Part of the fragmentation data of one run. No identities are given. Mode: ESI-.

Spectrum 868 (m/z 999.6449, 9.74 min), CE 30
pk 196.0379 6; pk 281.2487 100; pk 478.2942 64

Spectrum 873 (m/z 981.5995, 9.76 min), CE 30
pk 78.9591 4; pk 97.0297 7; pk 156.8987 3; pk 176.2032 3; pk 196.0385 14; pk 214.0487 5; pk 281.2487 100; pk 282.2517 14; pk 283.2542 8; pk 305.2487 91; pk 340.9544 4; pk 343.6752 3; pk 478.2932 47; pk 479.2978 9; pk 480.3006 5; pk 502.2943 60; pk 591.2947 4

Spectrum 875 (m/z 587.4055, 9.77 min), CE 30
pk 54.0432 3; pk 59.0138 7; pk 59.0480 3; pk 78.9592 5; pk 97.0315 23; pk 224.0693 7; pk 242.0816 4; pk 288.2925 100; pk 339.9543 5; pk 513.3705 24

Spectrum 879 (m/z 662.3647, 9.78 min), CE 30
pk 59.0137 100; pk 72.9189 12; pk 97.0293 4; pk 141.0170 88; pk 281.2504 7

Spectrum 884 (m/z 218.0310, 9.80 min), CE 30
pk 59.0138 3; pk 77.9067 1; pk 86.0105 2; pk 87.0068 4; pk 96.1028 1; pk 97.0284 4; pk 158.0118 3; pk 173.0908 1; pk 200.0215 2; pk 213.9364 1; pk 218.0313 100

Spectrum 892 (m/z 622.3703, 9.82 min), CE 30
pk 59.0137 100; pk 97.0291 60; pk 141.0170 82; pk 144.9261 7; pk 202.7582 14; pk 251.9379 7; pk 281.2485 57; pk 416.1153 9; pk 431.4559 9; pk 466.0936 8; pk 478.2934 14; pk 488.5220 10; pk 550.5346 9

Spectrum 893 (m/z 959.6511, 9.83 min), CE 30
pk 78.9592 3; pk 196.0383 8; pk 281.2486 100; pk 282.2519 11; pk 283.2551 5; pk 478.2944 58; pk 479.2988 7; pk 480.3007 4

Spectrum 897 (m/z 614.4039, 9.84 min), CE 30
pk 78.9592 66; pk 97.0273 18; pk 97.0331 20; pk 124.0877 15; pk 168.0435 68; pk 418.7851 19; pk 512.7974 17; pk 540.3666 100

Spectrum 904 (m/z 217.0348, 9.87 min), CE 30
pk 59.0137 72; pk 86.0105 3; pk 97.0305 4; pk 121.0295 3; pk 174.9926 34; pk 217.0348 100

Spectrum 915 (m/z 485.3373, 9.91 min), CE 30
pk 97.0273 3; pk 196.0383 9; pk 288.2924 100; pk 485.3375 12

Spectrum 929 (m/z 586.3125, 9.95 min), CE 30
pk 78.9592 9; pk 97.0286 7; pk 116.0235 5; pk 192.1598 5; pk 249.7787 4; pk 307.2642 100; pk 504.3081 9

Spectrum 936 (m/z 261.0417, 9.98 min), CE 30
pk 59.0138 5; pk 97.0311 8; pk 102.8501 4; pk 121.0297 28; pk 129.0208 34; pk 130.0172 100; pk 131.0137 38; pk 199.1700 5; pk 210.8015 4; pk 217.0351 28; pk 218.0314 16; pk 243.0311 18; pk 261.0426 50

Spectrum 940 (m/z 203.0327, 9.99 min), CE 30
pk 59.0138 5; pk 72.1020 6; pk 121.0296 100; pk 203.0349 11

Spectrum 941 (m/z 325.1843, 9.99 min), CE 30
pk 97.0318 3; pk 169.9082 2; pk 183.0121 4; pk 288.9153 2; pk 315.0497 2; pk 325.1845 100

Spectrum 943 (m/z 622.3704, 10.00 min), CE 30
pk 59.0137 59; pk 97.0282 82; pk 141.0175 100; pk 202.0303 33; pk 281.2500 71; pk 362.0912 42; pk 458.3420 39; pk 611.0605 37

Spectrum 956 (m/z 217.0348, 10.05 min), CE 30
pk 59.0137 71; pk 86.0101 3; pk 97.0296 8; pk 121.0295 3; pk 174.9926 30; pk 199.0235 4; pk 217.0348 100

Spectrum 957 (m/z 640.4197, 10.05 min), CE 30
pk 78.9592 58; pk 80.0162 13; pk 97.0295 27; pk 168.0430 55; pk 224.9618 14; pk 234.0163 15; pk 331.3040 13; pk 566.3856 100

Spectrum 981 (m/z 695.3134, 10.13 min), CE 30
pk 59.0137 100; pk 97.0322 3; pk 695.3135 32

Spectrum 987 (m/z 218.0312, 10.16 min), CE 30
pk 59.0137 2; pk 60.9039 1; pk 86.0102 2; pk 87.0067 3; pk 97.0277 2; pk 97.0333 1; pk 144.0016 1; pk 149.1255 1; pk 150.8152 1; pk 153.1307 1; pk 158.0118 2; pk 162.0342 1; pk 175.9954 1; pk 183.9660 1; pk 200.0182 1; pk 218.0313 100

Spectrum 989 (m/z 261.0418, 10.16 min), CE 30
pk 76.1028 4; pk 97.0217 4; pk 97.0316 4; pk 121.0213 3; pk 121.0294 20; pk 121.1462 4; pk 129.0208 42; pk 130.0173 100; pk 131.0135 30; pk 150.9539 4; pk 199.1704 5; pk 217.0347 28; pk 218.0309 18; pk 230.0784 4; pk 243.0322 19; pk 261.0416 53

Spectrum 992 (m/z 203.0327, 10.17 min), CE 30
pk 59.0137 6; pk 97.0277 4; pk 121.0296 100; pk 203.0357 8

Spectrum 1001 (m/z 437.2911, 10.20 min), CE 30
pk 59.0138 100; pk 78.9593 16; pk 97.0313 10; pk 107.8881 4; pk 152.9961 64; pk 220.2189 5; pk 403.0158 5

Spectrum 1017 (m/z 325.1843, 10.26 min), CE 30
pk 59.0137 2; pk 97.0265 2; pk 97.0321 2; pk 176.1661 2; pk 183.0124 4; pk 325.1845 100

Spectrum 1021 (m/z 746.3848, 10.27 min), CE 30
pk 54.0203 4; pk 59.0137 51; pk 80.8817 5; pk 81.0532 5; pk 97.0279 5; pk 105.9899 4; pk 141.0171 100; pk 189.0066 5; pk 598.9200 6; pk 665.0045 5

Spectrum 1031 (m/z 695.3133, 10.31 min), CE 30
pk 59.0138 100; pk 97.0283 5; pk 695.3134 35

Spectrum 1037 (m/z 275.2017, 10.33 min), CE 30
pk 59.0137 3; pk 66.9908 2; pk 78.0220 2; pk 97.0286 3; pk 109.0915 2; pk 275.2019 100

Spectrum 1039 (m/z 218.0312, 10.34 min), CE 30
pk 52.9787 1; pk 59.0138 1; pk 86.0103 2; pk 87.0068 2; pk 97.0312 1; pk 130.0174 1; pk 134.1180 1; pk 158.0128 1; pk 200.0210 1; pk 218.0314 100

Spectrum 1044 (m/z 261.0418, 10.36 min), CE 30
pk 73.0064 5; pk 91.0922 3; pk 121.0296 21; pk 129.0210 29; pk 130.0173 100; pk 131.0136 32; pk 138.9872 3; pk 217.0350 26; pk 218.0316 12; pk 243.0307 16; pk 261.0416 47

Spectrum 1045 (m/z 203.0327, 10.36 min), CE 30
pk 59.0137 6; pk 121.0296 100; pk 203.0348 8

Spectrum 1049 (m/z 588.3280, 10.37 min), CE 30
pk 97.0281 6; pk 97.0333 5; pk 142.8585 4; pk 251.7567 5; pk 309.2798 100; pk 333.2798 5; pk 409.3697 5; pk 506.3290 11; pk 545.7410 4; pk 571.5778 4

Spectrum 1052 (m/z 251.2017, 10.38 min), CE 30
pk 50.9312 3; pk 70.1014 3; pk 91.0069 3; pk 97.0294 19; pk 134.9875 68; pk 251.2018 100

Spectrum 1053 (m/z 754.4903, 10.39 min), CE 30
pk 59.0137 16; pk 70.0029 4; pk 107.0708 3; pk 121.0616 4; pk 125.0870 5; pk 125.0956 4; pk 217.1448 100; pk 239.1003 4; pk 255.2331 57; pk 290.3342 4; pk 291.8525 4; pk 311.0937 4; pk 363.2664 4; pk 592.4852 5; pk 680.4531 26

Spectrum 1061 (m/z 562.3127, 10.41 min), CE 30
pk 97.0305 9; pk 159.8446 3; pk 161.1580 3; pk 196.0382 10; pk 283.2644 100; pk 293.2764 3; pk 466.2289 4; pk 480.3093 23

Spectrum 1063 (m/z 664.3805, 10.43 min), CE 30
pk 59.0138 100; pk 97.0327 5; pk 141.0171 100; pk 162.8142 4; pk 193.9951 4; pk 260.8492 4; pk 283.2648 9; pk 343.7530 3; pk 353.0585 4; pk 371.1314 4; pk 386.2779 4; pk 410.5009 4; pk 439.2169 5; pk 508.3518 4; pk 609.2200 5; pk 642.2192 4

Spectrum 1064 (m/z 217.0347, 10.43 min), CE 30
pk 59.0137 49; pk 86.0103 3; pk 97.0282 7; pk 121.0294 3; pk 174.9926 20; pk 200.9650 2; pk 209.1100 2; pk 217.0348 100

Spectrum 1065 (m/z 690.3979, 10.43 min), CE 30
pk 59.0138 90; pk 74.8897 7; pk 97.0316 14; pk 139.0297 8; pk 141.0173 100; pk 584.7492 8; pk 651.9033 9

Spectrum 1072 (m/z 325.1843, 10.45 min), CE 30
pk 68.0624 2; pk 72.0668 11; pk 85.9818 2; pk 97.0276 3; pk 97.0329 4; pk 183.0124 3; pk 227.2028 3; pk 325.1846 100

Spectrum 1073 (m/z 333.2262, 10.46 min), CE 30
pk 97.0301 11; pk 105.0173 100; pk 144.0912 5; pk 227.2018 59; pk 228.2062 5; pk 251.2030 6; pk 328.0459 5

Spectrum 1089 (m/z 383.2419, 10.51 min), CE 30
pk 59.0139 15; pk 92.0321 10; pk 97.0315 16; pk 105.0173 83; pk 258.2164 11; pk 277.2180 100; pk 278.2210 17; pk 301.2174 38; pk 361.0789 13

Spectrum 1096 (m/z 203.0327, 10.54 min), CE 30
pk 59.0137 6; pk 71.9509 6; pk 121.0296 100; pk 203.0352 7

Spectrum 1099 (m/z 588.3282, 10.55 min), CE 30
pk 78.9591 4; pk 97.0283 4; pk 196.0379 8; pk 309.2799 100; pk 506.3249 16

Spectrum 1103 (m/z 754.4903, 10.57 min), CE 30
pk 59.0137 9; pk 97.0271 4; pk 97.0323 6; pk 98.8705 4; pk 188.0796 3; pk 217.1445 100; pk 217.1657 6; pk 255.2337 41; pk 680.4532 18; pk 733.4556 4

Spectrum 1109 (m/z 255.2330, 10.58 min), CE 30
pk 97.0305 1; pk 129.0555 1; pk 255.2332 100

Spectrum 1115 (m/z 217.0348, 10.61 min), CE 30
pk 59.0137 47; pk 86.0104 2; pk 97.0290 2; pk 121.0298 2; pk 173.9367 2; pk 174.9925 22; pk 217.0347 100

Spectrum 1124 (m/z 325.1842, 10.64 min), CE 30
pk 57.9413 2; pk 59.0137 2; pk 97.0301 4; pk 183.0123 2; pk 325.1844 100

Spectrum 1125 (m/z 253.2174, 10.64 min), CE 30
pk 234.9880 1; pk 253.2175 100

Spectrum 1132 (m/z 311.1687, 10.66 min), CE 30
pk 59.0137 2; pk 97.0290 6; pk 171.1380 2; pk 183.0122 4; pk 184.0195 2; pk 277.2170 18; pk 292.8748 2; pk 311.1688 100

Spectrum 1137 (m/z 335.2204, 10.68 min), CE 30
pk 59.0137 13; pk 253.2175 100; pk 335.2207 16

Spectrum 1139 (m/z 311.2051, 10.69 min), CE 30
pk 54.0198 6; pk 71.9532 50; pk 97.0285 15; pk 101.9053 7; pk 146.9690 7; pk 150.0403 7; pk 158.1941 8; pk 164.0005 8; pk 183.0127 12; pk 204.9611 7; pk 277.2176 80; pk 293.7236 7; pk 311.2055 100

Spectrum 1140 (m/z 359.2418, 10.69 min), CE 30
pk 59.0138 17; pk 97.0261 9; pk 97.0329 17; pk 104.0210 7; pk 105.0173 100; pk 161.1578 5; pk 200.8740 6; pk 200.8909 8; pk 253.2176 98; pk 277.2176 97; pk 328.0738 5

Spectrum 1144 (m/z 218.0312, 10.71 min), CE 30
pk 55.0514 1; pk 59.0137 1; pk 86.0047 1; pk 86.0104 2; pk 87.0067 2; pk 97.0294 1; pk 130.0170 1; pk 158.0115 1; pk 200.0204 2; pk 218.0313 100

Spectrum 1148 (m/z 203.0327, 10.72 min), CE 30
pk 59.0138 5; pk 121.0296 100; pk 203.0349 6

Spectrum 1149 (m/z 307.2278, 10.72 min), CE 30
pk 97.0295 2; pk 175.0209 4; pk 264.1419 1; pk 289.0306 2; pk 307.2281 100

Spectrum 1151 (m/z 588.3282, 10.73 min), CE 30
pk 87.0625 4; pk 97.0313 4; pk 196.0384 13; pk 214.0497 3; pk 309.2802 100; pk 353.7271 3; pk 418.7021 4; pk 427.8805 3; pk 501.2234 4; pk 506.3244 20

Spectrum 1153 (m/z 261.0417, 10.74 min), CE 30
pk 66.0243 4; pk 97.0314 8; pk 121.0296 22; pk 129.0208 35; pk 130.0173 100; pk 131.0138 34; pk 217.0346 36; pk 218.0310 18; pk 243.0315 14; pk 261.0419 56

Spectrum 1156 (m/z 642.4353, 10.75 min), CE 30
pk 78.0798 8; pk 78.9589 40; pk 97.0272 18; pk 97.0330 17; pk 162.9259 8; pk 168.0437 32; pk 230.8543 8; pk 273.2039 8; pk 568.3981 100

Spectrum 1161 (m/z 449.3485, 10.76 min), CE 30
pk 59.0138 100; pk 97.0321 4; pk 121.0297 7; pk 141.0168 3; pk 203.0325 7

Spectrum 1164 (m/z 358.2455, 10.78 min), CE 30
pk 97.0314 17; pk 104.0210 92; pk 183.0715 6; pk 199.7861 5; pk 253.2175 100

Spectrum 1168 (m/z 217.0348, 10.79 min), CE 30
pk 59.0137 48; pk 86.0105 4; pk 97.0295 5; pk 121.0295 3; pk 156.8957 2; pk 174.9924 16; pk 217.0348 100

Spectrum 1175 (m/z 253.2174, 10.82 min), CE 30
pk 253.2175 100; pk 253.2714 1

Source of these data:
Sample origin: Mus musculus
MS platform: Thermo Q Exactive Plus Orbitrap
Preparation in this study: Cell pellets extracted with methyl-tert-butyl ether in HCl/methanol with SPLASH lipid standards; organic phase dried. Reversed-phase C18 LC (Vanquish Horizon), Q Exactive Plus, positive and negative modes, ddMS2.
Strain: N2A Piezo1 knockout cell line
Material: Neuro2A cells
Time: 48 hours after transfection
Method: negative ionization, reversed phase lipidomics
This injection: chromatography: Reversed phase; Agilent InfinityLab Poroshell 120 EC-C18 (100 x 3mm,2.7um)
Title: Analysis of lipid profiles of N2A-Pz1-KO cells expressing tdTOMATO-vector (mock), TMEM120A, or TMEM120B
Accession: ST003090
